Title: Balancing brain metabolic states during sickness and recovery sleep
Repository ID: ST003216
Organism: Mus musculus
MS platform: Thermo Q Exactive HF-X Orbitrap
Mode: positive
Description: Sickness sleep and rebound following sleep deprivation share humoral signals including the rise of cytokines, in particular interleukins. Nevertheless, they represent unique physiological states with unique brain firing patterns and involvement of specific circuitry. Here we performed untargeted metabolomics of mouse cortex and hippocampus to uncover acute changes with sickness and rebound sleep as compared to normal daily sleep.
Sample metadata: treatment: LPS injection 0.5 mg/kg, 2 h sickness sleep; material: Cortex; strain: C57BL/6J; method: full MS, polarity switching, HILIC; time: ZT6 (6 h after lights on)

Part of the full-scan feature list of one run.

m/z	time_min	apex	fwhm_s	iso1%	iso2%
641.378	1.37	6.5e5	4	-	-
623.503	1.37	4.8e5	11	-	-
654.331	1.39	5.2e6	7	41	-
79.495	1.39	4.8e6	7	-	-
107.049	1.39	3.8e6	7	-	-
178.615	1.39	3.3e6	7	-	-
363.191	1.39	3.2e6	8	16	-
79.496	1.39	2.9e6	7	-	-
663.453	1.39	2.8e6	13	54	-
178.617	1.39	2.7e6	7	-	-
621.310	1.39	2.0e6	8	44	-
712.452	1.39	1.5e6	10	45	-
141.066	1.39	1.5e6	10	-	-
455.181	1.39	1.4e6	7	-	-
178.866	1.39	1.4e6	7	-	-
597.555	1.39	1.3e6	8	-	-
548.300	1.39	1.2e6	9	-	-
219.174	1.39	1.1e6	7	-	-
657.374	1.39	1.1e6	8	56	-
178.868	1.39	1.1e6	8	-	-
638.336	1.39	1.1e6	7	-	-
601.311	1.39	9.7e5	8	-	-
680.480	1.39	9.4e5	7	-	-
79.607	1.39	6.9e5	6	-	-
205.122	1.39	6.9e5	8	-	-
163.112	1.39	6.4e5	8	-	-
219.170	1.39	5.4e5	4	-	-
742.635	1.41	3.4e6	10	49	-
531.273	1.41	3.0e6	7	35	-
259.169	1.41	2.9e6	9	25	-
391.284	1.41	2.0e6	8	-	-
98.984	1.41	1.4e6	16	-	-
468.441	1.41	1.4e6	6	-	-
615.454	1.41	1.3e6	7	-	-
249.257	1.41	1.3e6	17	-	-
490.401	1.41	1.3e6	9	-	-
746.457	1.41	1.1e6	7	-	-
804.488	1.41	8.7e5	8	-	-
402.338	1.41	8.4e5	21	-	-
458.420	1.41	8.1e5	11	-	-
601.439	1.41	7.2e5	7	-	-
371.101	1.41	7.2e5	8	-	-
163.148	1.41	4.8e5	8	-	-
325.139	1.43	6.0e6	14	22	-
120.089	1.43	4.8e6	4	-	-
199.036	1.43	2.7e6	17	-	-
284.328	1.43	2.0e6	17	-	-
593.442	1.43	1.4e6	11	76	-
714.604	1.43	1.2e6	13	-	-
722.504	1.43	1.2e6	9	-	-
637.468	1.43	1.1e6	7	79	-
543.340	1.43	1.0e6	7	-	-
340.357	1.43	1.0e6	18	-	-
659.480	1.43	9.9e5	11	73	-
521.327	1.43	9.6e5	6	-	-
223.063	1.43	9.6e5	11	-	-
415.341	1.43	9.0e5	11	-	-
549.415	1.43	8.5e5	9	-	-
524.360	1.43	6.9e5	4	-	-
642.602	1.44	5.3e6	19	-	-
284.273	1.44	2.4e6	16	-	-
373.294	1.44	2.4e6	10	-	-
576.410	1.44	2.3e6	10	25	-
381.202	1.44	2.2e6	13	-	-
532.384	1.44	2.1e6	11	-	-
678.478	1.44	1.8e6	11	-	-
488.358	1.44	1.8e6	14	-	-
620.436	1.44	1.7e6	12	-	-
546.399	1.44	1.6e6	9	-	-
399.250	1.44	1.5e6	8	-	-
634.452	1.44	1.5e6	11	-	-
590.425	1.44	1.5e6	14	-	-
502.373	1.44	1.4e6	11	-	-
458.321	1.44	1.3e6	11	-	-
379.284	1.44	1.3e6	16	-	-
878.568	1.44	1.3e6	9	-	-
84.619	1.44	1.3e6	11	-	-
209.153	1.44	1.2e6	22	-	-
420.253	1.44	1.2e6	8	-	-
570.282	1.44	1.1e6	9	-	-
441.338	1.44	1.1e6	8	-	-
571.428	1.44	9.3e5	6	-	-
746.568	1.44	9.1e5	20	-	-
804.552	1.44	8.7e5	6	-	-
86.950	1.44	7.2e5	11	-	-
390.321	1.46	3.0e6	12	-	-
298.310	1.46	2.2e6	19	-	-
84.509	1.46	1.9e6	11	-	-
382.300	1.46	1.3e6	9	-	-
424.363	1.46	1.3e6	14	-	-
440.409	1.46	1.3e6	17	-	-
480.334	1.46	1.3e6	6	-	-
125.096	1.46	1.2e6	21	-	-
468.389	1.46	1.1e6	10	-	-
190.144	1.46	1.1e6	12	-	-
343.311	1.46	1.0e6	21	-	-
741.639	1.46	1.0e6	8	-	-
396.310	1.46	9.7e5	10	-	-
734.605	1.46	9.3e5	7	-	-
190.146	1.46	8.5e5	19	-	-
403.341	1.46	6.2e5	8	-	-
84.508	1.48	3.1e6	11	-	-
345.274	1.48	2.9e6	14	-	-
133.064	1.48	2.6e6	7	-	-
706.537	1.48	1.7e6	13	-	-
444.331	1.48	1.5e6	13	-	-
595.613	1.48	1.5e6	12	-	-
153.091	1.48	1.4e6	26	-	-
81.070	1.48	1.4e6	21	-	-
95.049	1.48	1.1e6	19	-	-
103.054	1.48	1.1e6	7	-	-
326.305	1.48	9.6e5	19	-	-
89.617	1.48	9.3e5	14	-	-
780.553	1.48	9.3e5	16	-	-
208.170	1.48	7.7e5	7	-	-
163.075	1.48	7.2e5	25	-	-
141.091	1.48	5.9e5	10	-	-
789.619	1.50	5.4e6	18	33	-
95.085	1.50	3.0e6	13	-	-
846.441	1.50	2.7e6	12	64	-
284.323	1.50	2.7e6	11	-	-
746.604	1.50	2.1e6	10	31	-
299.258	1.50	2.1e6	12	-	-
141.894	1.50	1.9e6	17	-	-
566.570	1.50	1.5e6	16	-	-
253.252	1.50	1.4e6	16	-	-
155.107	1.50	1.3e6	22	-	-
398.204	1.50	1.2e6	17	-	-
484.384	1.50	1.1e6	7	-	-
111.080	1.50	9.4e5	18	-	-
188.128	1.50	9.3e5	19	-	-
84.620	1.50	8.7e5	11	-	-
142.145	1.50	8.6e5	13	-	-
147.065	1.50	8.4e5	16	-	-
679.482	1.50	7.6e5	9	-	-
453.324	1.50	6.5e5	9	-	-
133.065	1.52	4.6e6	8	-	-
316.284	1.52	3.3e6	13	-	-
270.243	1.52	3.2e6	10	22	-
109.101	1.52	3.2e6	25	-	-
833.587	1.52	3.1e6	13	-	-
71.324	1.52	3.1e6	21	-	-
108.058	1.52	2.9e6	16	-	-
441.207	1.52	2.4e6	21	-	-
285.693	1.52	2.3e6	11	-	-
282.906	1.52	2.3e6	11	-	-
117.070	1.52	2.0e6	9	-	-
357.299	1.52	1.9e6	11	-	-
268.271	1.52	1.8e6	12	-	-
440.358	1.52	1.6e6	10	-	-
141.895	1.52	1.5e6	17	-	-
159.065	1.52	1.4e6	13	-	-
387.193	1.52	1.4e6	13	-	-
104.053	1.52	1.3e6	14	-	-
129.054	1.52	1.3e6	12	-	-
115.054	1.52	1.2e6	16	-	-
161.096	1.52	1.1e6	10	-	-
375.310	1.52	8.6e5	14	-	-
108.309	1.52	8.5e5	12	-	-
347.290	1.52	8.5e5	10	-	-
133.101	1.52	7.9e5	17	-	-
108.310	1.52	7.6e5	16	-	-
554.287	1.52	7.1e5	9	-	-
121.101	1.52	7.1e5	19	-	-
81.329	1.52	6.7e5	11	-	-
191.179	1.52	6.6e5	10	-	-
313.273	1.54	5.6e6	19	23	-
331.284	1.54	5.5e6	16	16	-
103.802	1.54	5.2e6	14	-	-
236.113	1.54	5.0e6	10	-	-
105.070	1.54	4.6e6	13	-	-
71.323	1.54	4.4e6	20	-	-
348.310	1.54	4.2e6	17	18	-
381.297	1.54	4.0e6	23	-	-
243.183	1.54	4.0e6	9	-	-
295.117	1.54	4.0e6	12	16	-
312.253	1.54	2.4e6	10	-	-
108.059	1.54	2.3e6	17	-	-
276.232	1.54	1.8e6	14	-	-
104.052	1.54	1.7e6	13	-	-
698.498	1.54	1.7e6	20	-	-
263.127	1.54	1.6e6	18	-	-
404.206	1.54	1.5e6	9	-	-
104.062	1.54	1.4e6	17	-	-
238.999	1.54	8.6e5	21	-	-
151.096	1.54	7.8e5	11	-	-
85.126	1.54	7.4e5	8	-	-
83.049	1.54	7.3e5	21	-	-
297.262	1.54	7.1e5	8	-	-
137.132	1.54	7.0e5	26	-	-
151.112	1.54	7.0e5	12	-	-
273.290	1.54	5.8e5	6	-	-
565.566	1.56	3.9e6	16	-	-
397.200	1.56	3.8e6	16	-	-
228.232	1.56	3.7e6	13	-	-
118.065	1.56	2.8e6	17	-	-
643.605	1.56	2.5e6	19	-	-
432.255	1.56	2.3e6	14	-	-
254.248	1.56	2.2e6	12	-	-
732.608	1.56	2.2e6	10	-	-
511.519	1.56	2.1e6	11	-	-
458.234	1.56	2.0e6	17	-	-
784.579	1.56	1.9e6	16	-	-
518.274	1.56	1.7e6	11	-	-
72.043	1.56	1.4e6	17	-	-
614.571	1.56	1.3e6	14	-	-
316.212	1.56	1.3e6	9	-	-
299.148	1.56	1.1e6	26	-	-
142.123	1.56	9.3e5	25	-	-
199.169	1.56	9.1e5	37	-	-
93.070	1.56	8.8e5	16	-	-
279.232	1.56	8.7e5	28	-	-
142.146	1.56	8.1e5	12	-	-
72.044	1.56	7.6e5	16	-	-
145.101	1.56	7.2e5	11	-	-
297.290	1.57	4.4e6	18	-	-
226.180	1.57	4.2e6	18	-	-
729.589	1.57	3.7e6	16	46	-
300.289	1.57	3.3e6	16	23	-
387.180	1.57	2.5e6	11	-	-
263.237	1.57	1.5e6	17	-	-
280.263	1.57	1.4e6	17	-	-
240.232	1.57	1.4e6	16	-	-
256.227	1.57	1.3e6	9	-	-
149.060	1.57	1.2e6	16	-	-
432.310	1.57	1.2e6	16	-	-
553.566	1.57	1.2e6	16	-	-
257.261	1.57	6.3e5	10	-	-
192.115	1.59	5.0e6	10	-	-
296.258	1.59	3.1e6	18	-	-
284.309	1.59	2.9e6	21	-	-
244.191	1.59	2.3e6	11	-	-
265.252	1.59	1.9e6	18	-	-
242.211	1.59	1.9e6	9	-	-
432.221	1.59	1.9e6	17	-	-
198.185	1.59	1.7e6	18	-	-
242.248	1.59	1.7e6	11	-	-
250.180	1.59	1.6e6	10	-	-
226.216	1.59	1.6e6	17	-	-
284.274	1.59	1.5e6	8	-	-
194.112	1.59	1.5e6	11	-	-
260.185	1.59	1.3e6	10	-	-
512.523	1.59	1.3e6	9	-	-
123.117	1.59	1.3e6	23	-	-
484.230	1.59	1.1e6	9	-	-
361.273	1.59	7.4e5	12	-	-
193.159	1.59	7.1e5	12	-	-
200.201	1.61	3.7e6	10	-	-
731.606	1.61	3.3e6	18	-	-
268.190	1.61	3.1e6	10	-	-
284.318	1.61	2.0e6	19	-	-
385.273	1.61	1.8e6	11	-	-
214.180	1.61	1.6e6	16	-	-
361.322	1.61	1.5e6	9	-	-
256.255	1.61	1.4e6	9	-	-
111.044	1.61	1.4e6	14	-	-
344.327	1.61	1.1e6	20	-	-
212.201	1.61	1.0e6	17	-	-
119.088	1.61	8.2e5	13	-	-
473.264	1.61	7.2e5	18	-	-
622.407	1.61	6.7e5	8	-	-
130.050	1.61	5.2e5	10	-	-
188.164	1.63	2.0e6	10	-	-
580.360	1.63	2.0e6	11	-	-
230.211	1.63	1.9e6	13	-	-
798.531	1.63	1.2e6	16	-	-
594.376	1.63	1.0e6	15	-	-
314.268	1.63	9.9e5	16	-	-
216.069	1.63	9.8e5	6	-	-
214.216	1.63	9.8e5	8	-	-
97.065	1.63	9.2e5	18	-	-
483.488	1.63	8.3e5	9	-	-
292.175	1.63	8.0e5	8	-	-
294.242	1.63	8.0e5	9	-	-
153.127	1.63	6.3e5	11	-	-
127.075	1.63	6.2e5	34	-	-
131.085	1.63	5.0e5	10	-	-
363.191	1.63	4.7e5	8	-	-
464.313	1.65	3.0e6	12	-	-
502.292	1.65	2.1e6	12	30	-
284.268	1.65	2.0e6	22	-	-
313.329	1.65	1.5e6	7	-	-
239.237	1.65	9.0e5	8	-	-
109.065	1.65	8.2e5	13	-	-
229.235	1.65	6.4e5	9	-	-
170.154	1.65	6.3e5	18	-	-
211.169	1.65	6.0e5	10	-	-
121.065	1.65	5.7e5	11	-	-
440.211	1.65	5.2e5	7	-	-
480.308	1.67	2.7e6	12	37	-
482.323	1.67	2.0e6	12	-	-
466.329	1.67	9.7e5	10	-	-
285.339	1.67	9.7e5	11	-	-
184.169	1.67	9.5e5	17	-	-
212.164	1.67	9.0e5	16	-	-
284.383	1.67	8.7e5	11	-	-
438.297	1.67	8.5e5	9	-	-
397.271	1.67	5.2e5	8	-	-
200.164	1.69	1.5e6	14	-	-
123.080	1.69	1.1e6	11	-	-
274.201	1.69	8.4e5	6	-	-
169.086	1.69	6.6e5	11	-	-
568.339	1.70	4.5e6	11	36	-
448.341	1.70	2.9e6	10	41	-
428.373	1.70	1.3e6	8	-	-
186.149	1.70	1.1e6	10	-	-
608.391	1.70	7.3e5	11	-	-
183.102	1.70	5.8e5	19	-	-
260.222	1.70	5.3e5	7	-	-
383.315	1.70	5.3e5	12	-	-
359.217	1.72	3.9e6	7	20	-
220.110	1.72	2.2e6	7	-	-
550.386	1.72	1.6e6	9	-	-
460.269	1.72	6.3e5	10	-	-
544.339	1.74	5.3e6	9	31	-
122.096	1.74	1.3e6	10	-	-
344.228	1.74	9.6e5	7	-	-
388.254	1.74	7.0e5	7	-	-
272.258	1.74	6.8e5	6	-	-
570.282	1.74	5.9e5	11	-	-
232.190	1.74	5.3e5	15	-	-
219.174	1.74	5.2e5	61	-	-
230.140	1.74	4.3e5	6	-	-
130.587	1.74	4.3e5	6	-	-
139.112	1.74	4.0e5	22	-	-
130.588	1.74	3.8e5	4	-	-
420.259	1.76	5.2e6	7	27	-
172.133	1.76	4.3e6	11	14	-
424.341	1.76	2.3e6	8	33	-
184.073	1.76	2.1e6	10	-	-
256.131	1.76	2.0e6	6	-	-
520.339	1.76	1.8e6	8	32	-
167.107	1.76	7.4e5	11	-	-
268.263	1.76	6.2e5	20	-	-
518.321	1.76	5.6e5	8	-	-
108.081	1.76	4.3e5	12	-	-
494.324	1.78	3.5e6	6	-	-
206.175	1.78	2.2e6	10	-	-
83.060	1.78	2.1e6	7	-	-
185.128	1.78	1.8e6	6	-	-
371.326	1.78	1.2e6	6	-	-
99.055	1.78	1.1e6	8	-	-
230.248	1.78	1.0e6	6	-	-
124.083	1.78	9.4e5	6	-	-
480.344	1.78	9.4e5	9	-	-
346.222	1.78	8.3e5	13	-	-
141.091	1.78	5.5e5	17	-	-
508.375	1.78	3.5e5	8	-	-
370.295	1.80	4.3e6	4	-	-
343.295	1.80	3.6e6	4	-	-
239.149	1.80	3.0e6	6	-	-
156.138	1.80	2.4e6	15	-	-
256.175	1.80	2.0e6	6	-	-
240.232	1.80	1.8e6	4	-	-
165.113	1.80	1.1e6	7	-	-
238.120	1.80	9.2e5	3	-	-
253.154	1.80	8.3e5	13	-	-
468.308	1.80	8.1e5	4	-	-
158.117	1.80	7.3e5	6	-	-
313.175	1.80	5.2e5	9	-	-
151.075	1.80	3.7e5	11	-	-
344.279	1.82	4.9e6	4	-	-
98.071	1.82	4.5e6	7	-	-
195.123	1.82	3.8e6	6	-	-
166.097	1.82	2.5e6	7	-	-
101.071	1.82	2.5e6	9	-	-
170.117	1.82	2.3e6	4	-	-
361.044	1.82	2.0e6	3	-	-
378.071	1.82	1.8e6	3	-	-
188.128	1.82	1.8e6	3	-	-
112.087	1.82	1.8e6	7	-	-
202.107	1.82	1.7e6	7	-	-
172.097	1.82	1.4e6	4	-	-
137.082	1.82	1.4e6	3	-	-
228.123	1.82	1.2e6	3	-	-
176.128	1.82	1.2e6	4	-	-
200.145	1.82	1.2e6	3	-	-
113.071	1.82	1.2e6	8	-	-
210.079	1.82	1.1e6	3	-	-
73.076	1.82	1.0e6	9	-	-
151.096	1.82	1.0e6	6	-	-
198.112	1.82	8.1e5	3	-	-
98.096	1.82	7.8e5	4	-	-
290.232	1.82	7.8e5	3	-	-
188.092	1.82	6.9e5	6	-	-
116.107	1.82	6.7e5	8	-	-
84.056	1.82	6.4e5	9	-	-
142.086	1.82	6.3e5	4	-	-
204.123	1.82	5.7e5	9	-	-
189.123	1.82	5.4e5	4	-	-
171.102	1.82	4.5e5	9	-	-
213.123	1.82	4.3e5	9	-	-
126.055	1.82	4.0e5	9	-	-
276.144	1.82	3.8e5	7	-	-
246.206	1.84	5.5e6	20	-	-
204.053	1.84	2.0e6	3	-	-
232.154	1.84	1.8e6	5	-	-
160.097	1.84	7.3e5	6	-	-
239.106	1.85	2.1e6	5	-	-
387.357	1.85	8.6e5	15	-	-
